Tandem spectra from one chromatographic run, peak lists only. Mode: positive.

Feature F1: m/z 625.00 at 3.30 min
84.960|48%
86.096|11%
91.055|24%
112.113|12%
115.054|32%
120.081|16%
127.041|11%
147.044|19%
149.024|15%
150.025|20%
165.047|12%
169.076|58%
172.112|22%
174.055|24%
177.055|22%
181.051|11%
201.048|55%
204.981|15%
213.123|17%
236.999|11%
279.094|55%
304.191|20%
305.157|15%
319.136|37%
333.151|13%
349.184|14%
363.163|98%
364.167|14%
377.142|100%
378.145|13%
389.178|14%
393.247|75%
394.249|15%
425.141|19%
461.199|30%
525.157|40%

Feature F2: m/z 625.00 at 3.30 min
84.960|42%
91.054|20%
115.055|23%
120.082|13%
139.049|10%
146.060|11%
147.044|16%
149.025|12%
150.025|21%
165.051|18%
169.076|56%
172.112|19%
174.056|30%
177.055|15%
181.051|11%
201.048|44%
204.087|10%
204.981|12%
209.080|12%
213.124|17%
279.093|42%
304.190|17%
305.157|16%
319.137|32%
333.153|11%
349.184|17%
363.163|100%
364.167|15%
377.142|78%
378.146|13%
393.247|29%
425.143|19%
439.122|10%
461.199|27%
495.151|10%
525.156|15%

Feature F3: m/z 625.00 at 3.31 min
84.960|33%
91.054|20%
105.070|9%
115.054|22%
118.066|11%
119.086|8%
120.081|10%
146.061|13%
147.045|14%
150.025|18%
165.050|15%
169.076|36%
172.112|16%
174.055|29%
177.055|15%
181.051|8%
201.048|35%
202.054|9%
204.981|10%
209.081|9%
213.123|13%
279.093|34%
305.158|17%
319.136|27%
333.154|11%
349.183|25%
363.163|100%
364.167|14%
377.142|69%
378.147|10%
393.245|8%
400.174|9%
402.190|9%
425.142|10%
461.200|28%
495.147|11%

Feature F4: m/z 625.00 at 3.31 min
77.039|8%
84.960|30%
86.097|7%
91.054|15%
115.054|13%
118.065|9%
120.080|8%
137.062|7%
140.046|7%
146.060|8%
147.045|13%
149.024|10%
150.026|17%
165.049|14%
169.076|27%
172.112|16%
174.056|32%
177.054|13%
201.048|35%
202.053|7%
204.982|12%
213.124|10%
279.093|37%
305.155|16%
319.137|22%
333.151|8%
349.183|36%
350.189|7%
357.021|8%
363.163|100%
364.166|15%
377.143|57%
378.145|8%
425.141|8%
461.199|36%
581.239|7%

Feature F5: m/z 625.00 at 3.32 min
84.960|24%
91.055|13%
103.039|6%
115.054|10%
118.066|8%
119.085|6%
120.081|10%
121.028|7%
146.059|8%
147.044|10%
149.024|10%
150.025|13%
165.050|8%
169.076|13%
172.113|11%
174.055|25%
177.054|9%
201.047|26%
204.981|13%
213.123|10%
236.999|9%
279.093|29%
305.157|18%
319.137|18%
333.150|7%
349.184|52%
350.186|7%
357.020|11%
363.163|100%
364.166|16%
377.143|51%
385.973|10%
402.191|7%
461.199|48%
462.202|10%
470.371|8%

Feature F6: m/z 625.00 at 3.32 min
84.960|19%
86.098|5%
91.055|9%
103.040|5%
115.054|8%
120.081|7%
139.050|5%
147.045|9%
149.023|9%
150.026|7%
169.076|6%
172.113|12%
174.055|12%
177.055|7%
201.047|21%
204.982|16%
213.123|8%
236.998|6%
265.951|6%
279.094|20%
305.157|16%
319.137|14%
349.184|55%
350.188|9%
357.019|12%
363.163|100%
364.167|15%
365.161|7%
377.142|36%
379.140|5%
385.972|10%
402.191|5%
457.113|5%
461.199|37%
462.204|8%
607.163|6%

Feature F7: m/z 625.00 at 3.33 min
84.960|16%
91.055|10%
103.039|5%
115.054|6%
120.081|6%
139.051|5%
147.045|7%
149.023|8%
157.093|5%
172.112|13%
174.055|6%
177.055|9%
201.048|18%
204.981|15%
209.080|5%
213.122|6%
236.996|6%
265.952|6%
279.094|19%
305.156|15%
319.138|15%
349.183|77%
350.187|12%
357.019|12%
363.163|100%
364.166|15%
365.162|7%
377.143|32%
378.147|6%
379.138|6%
385.973|11%
402.191|6%
420.220|5%
461.199|28%
462.203|5%
607.163|8%

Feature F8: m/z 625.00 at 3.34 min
84.960|15%
91.054|7%
115.053|5%
120.081|5%
133.086|5%
139.048|6%
145.029|5%
147.045|7%
149.023|7%
157.089|5%
172.112|16%
177.056|7%
201.047|15%
203.138|5%
204.980|11%
209.080|5%
213.125|6%
219.031|4%
236.999|5%
265.952|5%
279.093|18%
305.157|14%
319.136|10%
349.183|100%
350.187|14%
357.020|7%
363.163|87%
364.167|12%
365.159|7%
377.143|25%
379.137|5%
385.972|7%
402.192|9%
420.221|5%
461.199|15%
607.163|8%

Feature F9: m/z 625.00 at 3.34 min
84.960|11%
91.055|5%
115.054|4%
120.081|4%
133.086|4%
147.045|5%
172.113|13%
177.056|6%
201.048|12%
203.139|5%
204.982|5%
213.124|4%
279.094|13%
305.157|11%
319.137|8%
349.184|100%
350.187|14%
363.163|63%
364.166|9%
365.159|6%
377.143|19%
402.191|9%
420.220|5%
461.199|7%
607.165|7%

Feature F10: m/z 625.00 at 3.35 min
84.960|9%
91.055|4%
133.086|5%
147.045|5%
172.112|9%
201.047|11%
203.139|5%
279.093|11%
305.157|9%
319.138|6%
349.184|100%
350.187|15%
363.163|46%
364.166|6%
365.157|4%
377.142|16%
402.191|6%
420.219|5%

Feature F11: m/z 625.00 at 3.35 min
84.960|8%
133.087|5%
172.112|5%
201.048|8%
203.139|5%
279.093|10%
305.158|8%
319.137|5%
349.184|100%
350.187|15%
363.163|35%
364.167|5%
365.158|5%
377.143|13%
420.221|5%

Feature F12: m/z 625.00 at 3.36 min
84.960|7%
91.055|4%
201.048|9%
203.139|4%
279.094|8%
305.158|7%
319.138|5%
349.184|100%
350.187|15%
363.163|33%
364.168|5%
365.159|4%
377.143|15%
420.221|5%

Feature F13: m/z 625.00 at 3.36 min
84.960|7%
133.086|5%
201.048|9%
203.140|4%
279.094|9%
305.157|7%
319.137|5%
349.184|100%
350.187|15%
363.163|32%
364.167|5%
365.159|5%
377.143|16%
420.222|6%

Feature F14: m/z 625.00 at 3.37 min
84.960|6%
133.086|4%
201.048|7%
203.140|5%
279.093|7%
305.158|8%
319.136|5%
349.184|100%
350.187|14%
363.163|34%
364.167|5%
365.158|5%
377.142|15%
420.222|6%

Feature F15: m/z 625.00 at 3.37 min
84.960|6%
133.086|4%
201.048|6%
203.140|5%
279.094|7%
305.158|7%
319.137|5%
349.184|100%
350.188|15%
363.163|34%
364.167|5%
365.159|5%
377.142|15%
420.221|7%

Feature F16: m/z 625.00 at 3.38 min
84.960|6%
133.087|4%
147.044|4%
201.047|6%
203.140|6%
279.094|6%
305.157|7%
319.137|6%
349.184|100%
350.187|15%
363.163|31%
364.166|4%
365.159|5%
377.143|16%
420.221|7%

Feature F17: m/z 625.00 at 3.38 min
84.960|6%
201.048|6%
203.140|6%
279.094|6%
305.157|7%
319.137|9%
349.184|100%
350.187|15%
363.163|30%
364.167|4%
365.157|4%
377.142|24%
420.221|8%

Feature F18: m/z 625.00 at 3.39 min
84.960|6%
133.086|5%
201.048|6%
203.139|5%
279.094|6%
305.158|9%
319.136|14%
349.184|100%
350.187|14%
363.163|37%
364.167|6%
365.160|4%
377.142|42%
378.147|6%
420.222|9%

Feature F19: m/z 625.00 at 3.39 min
84.960|5%
133.087|5%
201.049|5%
279.095|6%
305.158|14%
319.137|16%
349.184|100%
350.188|15%
363.163|56%
364.167|8%
365.160|5%
377.143|47%
378.146|6%
420.222|8%

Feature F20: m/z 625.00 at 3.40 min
133.087|4%
279.093|4%
305.158|14%
319.137|9%
349.184|100%
350.188|15%
363.163|57%
364.167|8%
365.161|5%
377.142|25%
420.221|6%

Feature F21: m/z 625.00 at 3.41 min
133.086|4%
305.157|9%
349.184|100%
350.187|14%
363.163|37%
364.167|5%
365.160|4%
377.143|10%
420.221|4%

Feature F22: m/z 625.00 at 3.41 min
305.158|6%
349.184|100%
350.187|16%
363.163|22%
365.159|4%

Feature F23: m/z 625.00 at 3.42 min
349.184|100%
350.187|15%
363.163|14%
365.158|4%
420.221|5%

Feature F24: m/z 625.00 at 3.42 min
84.960|5%
201.049|5%
279.093|5%
349.184|100%
350.187|14%
363.163|10%
376.196|8%
420.221|10%

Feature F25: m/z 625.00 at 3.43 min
84.960|10%
91.055|4%
112.112|5%
173.072|6%
201.049|10%
213.124|5%
218.155|7%
279.094|10%
303.143|4%
349.184|100%
350.188|14%
363.163|7%
365.159|4%
375.127|8%
376.195|19%
377.143|4%
394.230|5%
420.221|26%

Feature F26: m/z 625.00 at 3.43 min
84.960|29%
91.055|12%
97.969|7%
105.070|7%
112.113|11%
115.052|7%
120.081|9%
140.069|7%
146.096|7%
147.045|12%
173.069|14%
177.054|7%
181.052|7%
201.047|30%
201.061|6%
213.123|10%
218.155|19%
243.089|11%
245.138|9%
275.147|9%
279.093|34%
280.099|8%
303.142|15%
347.121|7%
349.184|100%
350.186|12%
363.164|10%
375.126|24%
376.195|34%
377.144|11%
394.230|12%
420.221|78%
421.225|17%
461.200|11%
506.332|7%
533.150|8%

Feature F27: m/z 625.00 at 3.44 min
84.960|33%
91.055|12%
97.970|7%
112.112|10%
115.055|8%
120.081|11%
137.059|7%
140.069|7%
146.096|7%
147.044|11%
173.070|12%
177.055|9%
181.050|7%
201.048|32%
209.081|7%
213.124|11%
218.155|19%
243.090|10%
245.135|7%
275.147|12%
279.094|33%
280.097|7%
303.143|20%
329.086|7%
347.121|10%
349.184|36%
375.127|25%
376.196|20%
377.146|12%
394.230|17%
420.221|100%
421.224|19%
461.199|13%
506.332|8%
533.151|7%
609.237|11%

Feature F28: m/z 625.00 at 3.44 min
70.065|5%
84.960|24%
91.055|10%
97.970|7%
112.112|6%
115.054|5%
120.081|9%
137.061|6%
140.069|6%
146.097|5%
147.045|11%
173.067|7%
177.055|7%
181.050|5%
191.081|8%
201.049|26%
202.055|5%
213.123|9%
218.155|12%
275.147|8%
279.093|26%
303.142|12%
329.085|5%
347.121|12%
349.183|9%
375.128|19%
376.193|6%
377.146|5%
394.230|14%
420.221|100%
421.224|18%
434.201|6%
461.202|11%
506.331|6%
533.147|6%
609.238|8%

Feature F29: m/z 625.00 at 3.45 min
84.960|19%
91.055|7%
115.054|5%
116.069|4%
120.081|6%
137.062|6%
140.069|4%
146.097|4%
147.044|8%
177.056|6%
181.052|5%
191.081|7%
201.049|20%
213.123|6%
216.088|4%
218.155|7%
275.147|5%
279.094|22%
280.098|4%
300.109|4%
303.142|6%
323.095|5%
347.124|10%
375.127|15%
394.230|12%
420.221|100%
421.224|18%
461.200|9%
506.330|4%
533.148|4%
609.236|4%

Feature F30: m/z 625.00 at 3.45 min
84.960|14%
91.054|6%
97.969|4%
120.082|5%
140.069|4%
147.045|8%
177.055|5%
191.081|5%
201.049|16%
213.123|6%
216.089|5%
218.155|7%
275.148|5%
279.094|19%
300.110|4%
347.123|9%
375.127|15%
394.229|9%
420.221|100%
421.225|19%
422.226|4%
436.194|4%
461.200|10%
506.332|4%
533.148|5%

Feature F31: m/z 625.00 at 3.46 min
84.960|17%
91.054|9%
97.969|4%
105.070|4%
115.054|4%
120.081|6%
137.060|4%
140.070|5%
147.045|8%
177.055|5%
201.048|20%
202.054|4%
213.124|6%
216.088|7%
218.155|8%
275.147|6%
279.094|18%
300.110|8%
303.141|4%
306.076|4%
347.123|6%
354.207|5%
375.128|17%
394.230|13%
420.221|100%
421.224|16%
461.201|12%
465.270|4%
506.334|6%
533.148|6%
607.219|5%
609.234|4%

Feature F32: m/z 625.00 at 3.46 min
77.039|5%
84.960|24%
91.054|11%
95.086|7%
115.054|6%
116.070|7%
120.081|8%
127.040|6%
137.060|8%
140.069|7%
146.096|7%
147.046|11%
177.055|8%
201.048|24%
213.124|9%
216.089|7%
218.155|15%
275.147|10%
279.093|24%
300.109|7%
303.141|7%
306.077|5%
317.123|6%
329.088|5%
354.206|7%
375.127|30%
394.231|21%
395.095|8%
420.221|100%
421.223|17%
461.199|14%
494.231|6%
506.331|7%
533.148|7%
607.224|9%
609.235|7%

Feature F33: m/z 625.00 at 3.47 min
84.960|38%
86.097|9%
91.055|16%
95.086|8%
115.054|11%
116.071|10%
120.081|12%
137.059|11%
146.097|13%
147.045|20%
167.072|8%
177.054|11%
201.049|41%
202.058|10%
209.082|8%
213.124|17%
218.155|34%
219.065|10%
275.148|26%
279.094|37%
303.141|14%
317.124|8%
329.090|10%
354.206|11%
375.128|60%
376.130|9%
394.231|35%
395.095|19%
420.220|100%
421.225|19%
461.199|20%
494.236|13%
506.333|14%
533.149|12%
607.223|15%
609.239|15%

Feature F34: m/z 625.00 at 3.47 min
77.039|14%
84.960|46%
86.097|13%
91.055|27%
112.113|12%
115.055|12%
120.081|15%
128.063|13%
137.061|19%
140.069|14%
146.096|18%
147.045|27%
177.055|15%
201.048|54%
209.083|13%
213.124|18%
218.155|54%
219.065|14%
275.147|36%
279.094|52%
303.143|26%
304.192|17%
306.077|13%
354.208|18%
375.128|100%
376.131|15%
394.231|53%
395.095|29%
420.221|74%
421.224|13%
461.201|29%
494.235|14%
506.332|20%
533.149|16%
607.225|17%
609.238|26%

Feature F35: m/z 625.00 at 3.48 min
77.039|16%
84.960|44%
91.054|24%
95.086|14%
112.114|13%
115.054|17%
120.081|16%
137.062|20%
140.068|13%
146.096|17%
147.045|26%
177.054|15%
201.048|56%
209.084|12%
213.123|22%
218.155|52%
219.065|18%
275.148|30%
279.094|51%
303.143|26%
304.191|19%
306.078|14%
323.090|15%
354.207|19%
375.128|100%
376.130|17%
394.233|62%
395.097|44%
395.237|14%
420.220|35%
461.199|30%
479.284|20%
506.333|27%
533.149|21%
607.217|16%
609.235|20%

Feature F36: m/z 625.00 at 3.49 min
77.039|17%
84.960|56%
91.054|30%
105.034|17%
115.054|19%
120.081|26%
128.061|16%
137.060|20%
146.097|16%
147.044|27%
177.055|19%
184.074|19%
201.048|72%
213.125|26%
215.127|17%
218.154|41%
219.064|19%
249.196|20%
275.147|23%
279.093|65%
280.098|17%
303.142|31%
304.190|23%
329.085|27%
354.206|25%
375.127|88%
394.231|100%
395.094|59%
395.235|17%
407.191|17%
420.218|18%
461.200|26%
479.284|33%
506.334|30%
533.149|35%
609.238|16%

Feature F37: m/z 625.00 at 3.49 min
77.039|13%
84.960|44%
91.054|21%
95.086|13%
105.033|12%
107.051|12%
114.092|15%
115.054|14%
120.081|18%
137.061|13%
147.043|14%
177.055|14%
201.048|52%
213.125|18%
215.125|12%
218.154|14%
219.064|14%
249.197|17%
279.094|52%
289.164|13%
303.141|25%
304.192|18%
306.077|13%
317.118|13%
319.175|14%
329.086|27%
354.207|21%
375.127|33%
394.231|100%
395.096|52%
395.234|20%
407.192|14%
461.198|12%
479.284|23%
506.332|21%
533.148|39%

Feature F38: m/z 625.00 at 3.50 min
77.039|10%
84.960|31%
91.055|15%
95.086|12%
112.113|10%
114.092|10%
115.054|12%
120.080|11%
134.061|13%
137.061|8%
147.045|13%
177.055|11%
201.048|34%
213.124|15%
215.124|11%
219.064|9%
249.197|14%
279.093|41%
289.163|14%
303.142|20%
304.192|17%
306.077|11%
319.174|10%
329.085|28%
354.207|12%
375.129|15%
394.231|100%
395.096|40%
395.234|20%
407.188|13%
433.204|8%
450.233|11%
471.356|9%
479.285|13%
506.331|20%
533.149|45%

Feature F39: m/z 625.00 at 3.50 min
77.039|10%
84.960|35%
91.055|19%
95.086|17%
107.050|11%
114.092|12%
115.055|12%
120.081|12%
134.061|19%
137.061|9%
147.045|12%
177.055|13%
201.048|42%
209.080|9%
213.123|18%
215.126|16%
219.066|11%
227.054|15%
249.196|13%
279.094|40%
289.162|19%
303.142|22%
304.190|24%
306.078|21%
317.121|14%
329.085|28%
354.208|14%
394.231|100%
395.095|44%
395.235|20%
407.191|16%
450.231|14%
479.286|12%
506.333|22%
533.147|46%
607.222|10%

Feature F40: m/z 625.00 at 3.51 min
77.039|14%
84.960|37%
91.055|22%
95.086|25%
97.969|12%
105.034|12%
114.092|13%
115.054|16%
134.061|32%
147.046|16%
177.055|12%
201.048|47%
213.123|19%
215.126|19%
219.064|13%
249.197|15%
279.092|44%
289.163|26%
303.142|25%
304.190|40%
306.076|34%
317.121|18%
326.172|13%
329.086|23%
354.208|23%
394.232|100%
395.096|56%
395.236|18%
407.187|22%
421.172|14%
450.232|16%
469.130|13%
479.284|12%
506.333|25%
533.149|40%
607.222|15%

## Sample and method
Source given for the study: cover crops
This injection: material: root exudate; method: UPLC T3 column, positive mode, Q-TOF DIA; setting: hydroponic
Title: CoverCrop RootExudates LCMS/MS DIA
